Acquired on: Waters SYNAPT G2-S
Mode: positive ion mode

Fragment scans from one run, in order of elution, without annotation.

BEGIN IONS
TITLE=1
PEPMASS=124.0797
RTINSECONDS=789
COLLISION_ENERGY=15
70.058 99
84.057 90
111.081 100
124.079 81
END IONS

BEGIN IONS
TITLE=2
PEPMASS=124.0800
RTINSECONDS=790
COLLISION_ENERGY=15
95.727 49
108.825 36
109.033 60
122.042 32
124.080 100
END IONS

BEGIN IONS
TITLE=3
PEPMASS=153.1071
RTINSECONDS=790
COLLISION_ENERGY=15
99.046 47
109.068 100
110.063 96
112.076 45
114.096 73
114.959 53
126.096 75
129.062 47
153.104 40
END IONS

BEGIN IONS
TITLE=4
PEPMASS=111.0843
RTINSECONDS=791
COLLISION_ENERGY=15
59.924 21
76.926 40
85.069 22
96.044 29
98.953 62
111.083 100
END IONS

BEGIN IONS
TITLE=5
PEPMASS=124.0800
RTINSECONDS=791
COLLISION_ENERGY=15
85.070 97
107.054 55
110.064 100
END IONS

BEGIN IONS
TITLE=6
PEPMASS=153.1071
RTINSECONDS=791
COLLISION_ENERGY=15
95.054 21
98.049 53
110.063 49
111.071 100
111.083 51
114.091 32
114.098 30
126.097 37
138.097 31
153.107 22
END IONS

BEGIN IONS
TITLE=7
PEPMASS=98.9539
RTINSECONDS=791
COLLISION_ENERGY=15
62.971 100
END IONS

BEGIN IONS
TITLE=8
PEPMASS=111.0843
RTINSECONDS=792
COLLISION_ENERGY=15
53.867 100
93.598 83
END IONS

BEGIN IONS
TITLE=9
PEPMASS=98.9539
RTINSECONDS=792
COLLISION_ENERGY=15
69.144 100
END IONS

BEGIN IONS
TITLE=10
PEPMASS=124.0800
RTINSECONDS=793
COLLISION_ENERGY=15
111.083 97
117.134 64
124.081 100
END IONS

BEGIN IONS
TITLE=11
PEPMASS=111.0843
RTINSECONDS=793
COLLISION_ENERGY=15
69.037 93
98.952 54
99.940 54
111.084 100
END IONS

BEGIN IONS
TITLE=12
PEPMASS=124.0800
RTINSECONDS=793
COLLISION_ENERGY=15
111.025 100
111.084 29
124.076 21
124.081 52
END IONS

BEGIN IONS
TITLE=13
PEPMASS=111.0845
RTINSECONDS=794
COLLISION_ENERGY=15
56.954 18
57.941 32
97.947 23
111.086 100
END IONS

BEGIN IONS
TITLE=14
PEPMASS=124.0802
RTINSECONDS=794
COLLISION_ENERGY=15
64.645 45
100.088 100
111.085 34
117.145 50
END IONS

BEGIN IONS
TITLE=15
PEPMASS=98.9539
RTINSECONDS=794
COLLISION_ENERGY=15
55.542 100
END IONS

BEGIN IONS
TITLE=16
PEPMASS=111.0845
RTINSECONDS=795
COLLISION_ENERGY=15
70.058 100
81.930 32
96.048 84
111.082 34
END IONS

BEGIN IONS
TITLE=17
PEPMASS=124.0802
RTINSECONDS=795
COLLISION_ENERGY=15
69.037 54
94.055 100
98.055 46
109.115 70
110.064 41
124.081 53
END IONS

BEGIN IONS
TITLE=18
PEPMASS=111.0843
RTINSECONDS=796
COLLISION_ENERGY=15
69.063 20
98.953 21
99.946 19
111.085 100
END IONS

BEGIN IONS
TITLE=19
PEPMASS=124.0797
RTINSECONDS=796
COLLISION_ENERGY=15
70.056 100
98.063 60
107.053 96
END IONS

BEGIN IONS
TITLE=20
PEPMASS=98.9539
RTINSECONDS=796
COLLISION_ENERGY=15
98.064 100
END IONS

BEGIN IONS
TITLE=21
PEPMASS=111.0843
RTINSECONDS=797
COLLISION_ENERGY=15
76.926 27
83.040 16
95.055 67
97.947 23
111.085 100
END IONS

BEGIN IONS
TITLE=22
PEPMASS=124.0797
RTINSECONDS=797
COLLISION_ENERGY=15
107.053 68
119.902 84
124.078 100
END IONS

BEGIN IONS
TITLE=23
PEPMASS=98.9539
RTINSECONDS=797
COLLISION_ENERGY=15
79.880 100
END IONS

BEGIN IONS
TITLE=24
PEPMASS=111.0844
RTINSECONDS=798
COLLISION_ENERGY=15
63.784 26
97.055 35
98.953 35
101.949 100
END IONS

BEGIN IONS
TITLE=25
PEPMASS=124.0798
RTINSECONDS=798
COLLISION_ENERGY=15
84.055 53
107.051 33
121.070 44
124.081 100
END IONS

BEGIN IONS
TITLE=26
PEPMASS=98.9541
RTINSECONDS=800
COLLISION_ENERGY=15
65.549 100
END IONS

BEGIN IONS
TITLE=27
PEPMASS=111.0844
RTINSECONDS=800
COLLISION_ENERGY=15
96.060 44
97.068 67
97.946 78
100.950 79
111.083 100
END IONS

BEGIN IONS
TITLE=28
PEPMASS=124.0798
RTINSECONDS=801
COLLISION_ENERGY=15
97.069 62
98.089 97
124.080 100
END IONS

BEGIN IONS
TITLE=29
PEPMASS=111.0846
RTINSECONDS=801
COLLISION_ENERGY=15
78.974 65
81.931 63
95.056 63
111.081 15
111.086 100
END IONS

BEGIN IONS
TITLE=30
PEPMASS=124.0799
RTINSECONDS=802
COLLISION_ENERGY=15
109.104 26
124.080 100
END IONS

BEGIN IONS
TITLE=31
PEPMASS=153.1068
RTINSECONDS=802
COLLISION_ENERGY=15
72.927 32
94.060 49
95.052 38
96.048 62
109.071 71
112.957 29
138.096 86
150.030 100
153.103 24
END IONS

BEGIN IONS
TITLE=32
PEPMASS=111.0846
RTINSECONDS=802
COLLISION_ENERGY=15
69.048 100
100.949 97
END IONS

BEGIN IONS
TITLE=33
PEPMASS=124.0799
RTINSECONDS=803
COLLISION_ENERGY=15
78.029 25
95.052 31
96.940 20
124.081 100
END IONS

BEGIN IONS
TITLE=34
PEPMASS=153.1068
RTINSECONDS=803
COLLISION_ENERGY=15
69.037 47
95.055 36
98.061 64
109.068 100
112.079 73
112.107 78
113.084 36
114.058 51
126.039 42
138.095 44
END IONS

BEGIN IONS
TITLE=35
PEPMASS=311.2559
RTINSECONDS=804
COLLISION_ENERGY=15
134.065 12
165.109 12
177.105 12
182.029 11
196.100 25
229.835 13
232.094 12
236.083 12
281.188 12
311.256 100
END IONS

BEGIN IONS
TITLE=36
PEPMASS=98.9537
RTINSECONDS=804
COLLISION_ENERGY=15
93.053 100
END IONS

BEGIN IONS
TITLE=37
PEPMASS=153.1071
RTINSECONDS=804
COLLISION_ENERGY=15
98.066 28
107.041 25
108.072 60
112.080 49
113.051 32
113.957 100
126.039 47
126.094 27
129.061 25
153.107 58
END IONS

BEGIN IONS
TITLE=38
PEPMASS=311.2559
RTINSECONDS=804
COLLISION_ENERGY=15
121.092 12
162.965 20
200.103 14
225.066 12
231.099 15
233.965 17
249.259 13
250.129 12
265.022 15
311.253 100
END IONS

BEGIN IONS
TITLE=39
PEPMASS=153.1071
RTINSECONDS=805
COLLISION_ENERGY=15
83.053 30
95.055 69
98.065 25
111.069 100
113.101 66
113.954 51
136.083 31
137.066 33
138.151 52
153.110 61
END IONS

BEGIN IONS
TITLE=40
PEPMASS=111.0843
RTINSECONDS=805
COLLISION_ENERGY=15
70.057 88
97.946 96
104.017 100
111.083 96
END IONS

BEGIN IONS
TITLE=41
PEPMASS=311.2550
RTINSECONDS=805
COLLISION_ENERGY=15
111.070 25
167.113 30
173.078 28
186.122 31
212.159 42
225.125 29
229.108 27
268.130 60
273.179 34
311.254 100
END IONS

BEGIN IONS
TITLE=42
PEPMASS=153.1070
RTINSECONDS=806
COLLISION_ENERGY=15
98.063 77
98.091 62
110.054 67
112.081 52
114.096 82
126.079 72
133.070 92
153.107 100
END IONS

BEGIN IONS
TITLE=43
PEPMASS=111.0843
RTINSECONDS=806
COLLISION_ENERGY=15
69.038 84
95.946 31
98.955 100
111.082 49
END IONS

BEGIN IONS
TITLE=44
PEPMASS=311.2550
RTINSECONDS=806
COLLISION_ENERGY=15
110.063 15
117.065 24
134.043 16
142.073 34
149.053 14
214.103 18
219.105 19
222.055 15
249.124 18
311.258 100
END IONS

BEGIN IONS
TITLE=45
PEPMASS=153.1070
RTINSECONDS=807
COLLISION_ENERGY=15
72.074 77
82.032 100
96.072 41
98.061 45
98.065 71
113.099 30
125.051 77
END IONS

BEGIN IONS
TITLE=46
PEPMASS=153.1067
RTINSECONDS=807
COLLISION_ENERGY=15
56.042 48
70.047 53
112.081 53
113.086 34
114.044 29
122.062 44
125.088 42
125.960 89
132.022 30
153.108 100
END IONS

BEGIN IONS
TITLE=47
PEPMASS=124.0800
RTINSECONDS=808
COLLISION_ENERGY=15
58.058 51
84.050 57
124.081 100
END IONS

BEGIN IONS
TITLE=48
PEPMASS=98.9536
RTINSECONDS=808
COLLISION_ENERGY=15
52.815 100
END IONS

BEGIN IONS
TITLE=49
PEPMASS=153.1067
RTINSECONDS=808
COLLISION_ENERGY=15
109.072 43
112.079 60
114.093 100
126.037 29
153.107 24
END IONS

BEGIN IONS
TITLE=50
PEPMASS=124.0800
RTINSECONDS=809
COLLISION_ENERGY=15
67.923 46
70.059 56
84.038 100
END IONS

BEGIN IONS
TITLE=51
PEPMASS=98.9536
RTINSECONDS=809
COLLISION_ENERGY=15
96.971 100
END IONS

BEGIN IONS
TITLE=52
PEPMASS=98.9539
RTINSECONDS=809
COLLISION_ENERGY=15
66.149 100
END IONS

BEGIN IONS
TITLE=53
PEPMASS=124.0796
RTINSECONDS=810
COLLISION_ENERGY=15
124.082 100
END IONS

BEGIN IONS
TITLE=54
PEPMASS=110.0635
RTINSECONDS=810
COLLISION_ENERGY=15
85.068 62
95.041 73
110.063 100
END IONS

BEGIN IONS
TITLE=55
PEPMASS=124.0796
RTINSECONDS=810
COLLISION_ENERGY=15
124.043 100
END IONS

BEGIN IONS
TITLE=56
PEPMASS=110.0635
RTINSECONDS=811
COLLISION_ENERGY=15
74.931 51
96.048 45
97.946 100
98.956 38
110.065 51
END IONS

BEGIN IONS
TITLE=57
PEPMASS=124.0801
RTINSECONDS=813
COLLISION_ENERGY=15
84.072 41
107.055 100
110.065 50
124.081 31
END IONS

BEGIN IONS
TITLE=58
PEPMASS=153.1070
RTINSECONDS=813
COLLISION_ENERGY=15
67.047 39
69.037 24
98.076 29
114.031 43
114.095 82
114.137 20
124.069 78
137.063 100
153.108 82
END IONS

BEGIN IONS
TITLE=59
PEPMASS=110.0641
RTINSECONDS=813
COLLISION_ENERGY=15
70.058 100
95.050 67
110.063 73
END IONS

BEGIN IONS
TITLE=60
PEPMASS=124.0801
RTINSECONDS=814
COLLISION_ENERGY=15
96.072 49
107.054 25
124.079 100
END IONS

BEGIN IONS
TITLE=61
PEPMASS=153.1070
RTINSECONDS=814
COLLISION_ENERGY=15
72.073 22
98.064 88
99.087 26
110.066 24
112.079 100
113.976 24
127.096 33
138.098 28
150.980 63
153.107 35
END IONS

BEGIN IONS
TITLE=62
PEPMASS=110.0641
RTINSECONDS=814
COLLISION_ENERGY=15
95.945 57
110.062 100
END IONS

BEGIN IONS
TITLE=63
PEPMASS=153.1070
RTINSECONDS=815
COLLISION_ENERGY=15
98.065 100
114.097 49
114.956 33
115.974 16
125.062 24
153.106 16
END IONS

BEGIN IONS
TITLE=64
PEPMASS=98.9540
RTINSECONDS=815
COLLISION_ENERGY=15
51.558 100
END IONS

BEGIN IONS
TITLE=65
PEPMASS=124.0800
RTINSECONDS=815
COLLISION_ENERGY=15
81.037 59
108.994 78
109.056 100
124.080 83
END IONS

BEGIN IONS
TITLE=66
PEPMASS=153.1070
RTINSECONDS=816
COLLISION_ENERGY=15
76.023 33
96.048 79
97.069 34
98.061 28
98.066 63
99.057 48
114.096 53
126.096 100
148.102 47
153.104 78
END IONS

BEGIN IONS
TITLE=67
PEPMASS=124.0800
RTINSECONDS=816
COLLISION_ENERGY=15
108.047 15
124.079 100
END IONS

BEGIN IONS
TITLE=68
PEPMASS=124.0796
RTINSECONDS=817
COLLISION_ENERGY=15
83.051 43
84.071 54
95.887 40
116.133 100
124.079 34
END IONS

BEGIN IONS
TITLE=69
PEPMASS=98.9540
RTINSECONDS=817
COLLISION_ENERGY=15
72.883 100
END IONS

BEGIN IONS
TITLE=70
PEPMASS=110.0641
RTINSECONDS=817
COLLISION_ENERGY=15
70.057 30
98.956 32
110.064 100
END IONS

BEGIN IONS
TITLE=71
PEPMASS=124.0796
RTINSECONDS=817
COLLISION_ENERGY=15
98.952 43
124.078 100
END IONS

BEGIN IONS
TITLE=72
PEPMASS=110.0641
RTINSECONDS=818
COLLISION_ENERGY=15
72.931 79
95.056 20
110.063 100
END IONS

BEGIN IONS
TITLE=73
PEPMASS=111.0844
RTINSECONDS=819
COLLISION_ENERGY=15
100.949 77
111.083 100
END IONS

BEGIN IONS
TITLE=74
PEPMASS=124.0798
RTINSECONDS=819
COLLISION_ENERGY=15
80.040 28
81.050 26
83.060 49
107.052 33
124.078 100
END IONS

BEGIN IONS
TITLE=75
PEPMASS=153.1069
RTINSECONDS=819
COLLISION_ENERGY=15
98.066 30
111.086 87
112.081 74
113.957 34
115.047 72
123.063 100
137.074 66
END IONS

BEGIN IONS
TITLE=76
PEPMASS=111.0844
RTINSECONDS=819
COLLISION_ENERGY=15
79.048 31
111.082 100
END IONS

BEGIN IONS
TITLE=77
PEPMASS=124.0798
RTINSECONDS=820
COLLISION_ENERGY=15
87.883 100
END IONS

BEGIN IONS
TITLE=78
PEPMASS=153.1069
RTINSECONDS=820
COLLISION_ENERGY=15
96.061 73
98.062 100
99.066 47
113.099 38
151.047 37
153.108 23
END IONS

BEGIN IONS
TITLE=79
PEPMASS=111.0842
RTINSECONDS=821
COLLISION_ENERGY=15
74.949 100
94.038 92
95.054 88
111.083 76
END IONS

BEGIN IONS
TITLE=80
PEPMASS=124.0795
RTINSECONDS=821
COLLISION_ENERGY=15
124.082 100
END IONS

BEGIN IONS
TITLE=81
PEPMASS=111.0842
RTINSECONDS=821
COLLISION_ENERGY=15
81.932 35
111.082 100
END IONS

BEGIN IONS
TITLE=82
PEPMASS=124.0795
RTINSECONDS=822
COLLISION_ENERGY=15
84.036 46
96.063 49
124.079 100
END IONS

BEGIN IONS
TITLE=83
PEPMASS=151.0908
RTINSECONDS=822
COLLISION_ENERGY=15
77.030 25
96.062 24
110.067 100
111.074 47
111.138 68
111.907 36
112.081 53
126.095 34
136.091 56
151.095 30
END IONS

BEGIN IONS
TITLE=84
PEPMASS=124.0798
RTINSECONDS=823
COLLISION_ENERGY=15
83.051 46
84.307 20
112.057 25
124.079 100
END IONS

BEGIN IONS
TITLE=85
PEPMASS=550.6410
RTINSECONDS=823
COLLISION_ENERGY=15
129.048 1
227.198 2
231.119 2
296.327 2
298.342 16
299.348 3
313.130 2
338.099 3
430.269 2
550.643 100
END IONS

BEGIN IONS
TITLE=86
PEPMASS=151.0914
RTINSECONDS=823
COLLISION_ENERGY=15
93.037 12
107.051 13
111.072 100
114.093 27
123.062 27
125.103 29
136.078 29
END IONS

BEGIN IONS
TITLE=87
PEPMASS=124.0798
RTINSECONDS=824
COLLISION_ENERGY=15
109.068 100
110.076 85
124.081 71
END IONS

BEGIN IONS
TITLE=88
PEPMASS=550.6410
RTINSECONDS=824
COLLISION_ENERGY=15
179.140 2
227.196 3
298.347 8
299.351 2
375.342 2
381.156 1
461.848 1
508.820 1
532.461 1
550.640 100
END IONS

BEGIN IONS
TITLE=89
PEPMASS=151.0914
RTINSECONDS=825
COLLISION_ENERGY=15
82.034 44
83.052 18
99.057 19
109.070 20
110.066 100
112.079 35
119.066 18
133.056 20
136.085 19
151.090 21
END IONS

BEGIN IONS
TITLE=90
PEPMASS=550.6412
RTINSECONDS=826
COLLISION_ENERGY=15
76.939 2
99.907 3
210.213 2
298.341 4
298.349 3
299.350 2
315.708 2
477.556 2
498.871 3
550.641 100
END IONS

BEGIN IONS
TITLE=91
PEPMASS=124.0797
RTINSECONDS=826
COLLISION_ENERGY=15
80.040 100
82.038 82
96.063 96
END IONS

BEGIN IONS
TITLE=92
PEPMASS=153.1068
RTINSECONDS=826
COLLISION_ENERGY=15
98.066 100
113.959 17
123.046 34
124.056 32
136.078 22
153.107 49
END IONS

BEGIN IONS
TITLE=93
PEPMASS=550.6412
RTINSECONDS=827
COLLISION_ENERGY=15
122.998 1
171.134 1
227.198 1
298.345 6
299.348 2
320.948 1
383.148 1
407.163 1
537.134 1
550.641 100
END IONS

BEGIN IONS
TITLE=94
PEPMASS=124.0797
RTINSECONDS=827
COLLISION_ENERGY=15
107.057 95
124.079 100
END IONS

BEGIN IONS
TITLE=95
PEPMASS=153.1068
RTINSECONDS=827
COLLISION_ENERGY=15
94.057 45
112.078 45
113.955 86
126.094 100
153.105 36
END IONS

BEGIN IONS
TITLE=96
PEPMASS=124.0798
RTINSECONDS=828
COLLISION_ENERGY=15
51.918 100
94.055 98
101.062 61
124.080 31
END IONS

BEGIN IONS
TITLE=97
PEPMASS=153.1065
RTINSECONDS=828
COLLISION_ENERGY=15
99.057 32
108.048 51
110.063 52
112.078 38
114.094 33
126.094 29
153.107 100
END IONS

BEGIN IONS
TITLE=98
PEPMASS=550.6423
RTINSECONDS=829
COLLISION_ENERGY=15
248.134 1
298.339 1
298.348 8
299.348 2
299.354 1
330.944 1
386.200 1
472.226 1
513.390 1
550.641 100
END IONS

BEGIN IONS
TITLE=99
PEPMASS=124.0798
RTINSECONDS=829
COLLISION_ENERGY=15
80.042 100
83.053 59
114.024 93
124.078 52
END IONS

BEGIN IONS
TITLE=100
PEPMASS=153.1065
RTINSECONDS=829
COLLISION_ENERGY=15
67.048 100
82.042 43
95.054 51
97.030 29
109.071 69
110.064 49
111.083 23
153.109 40
END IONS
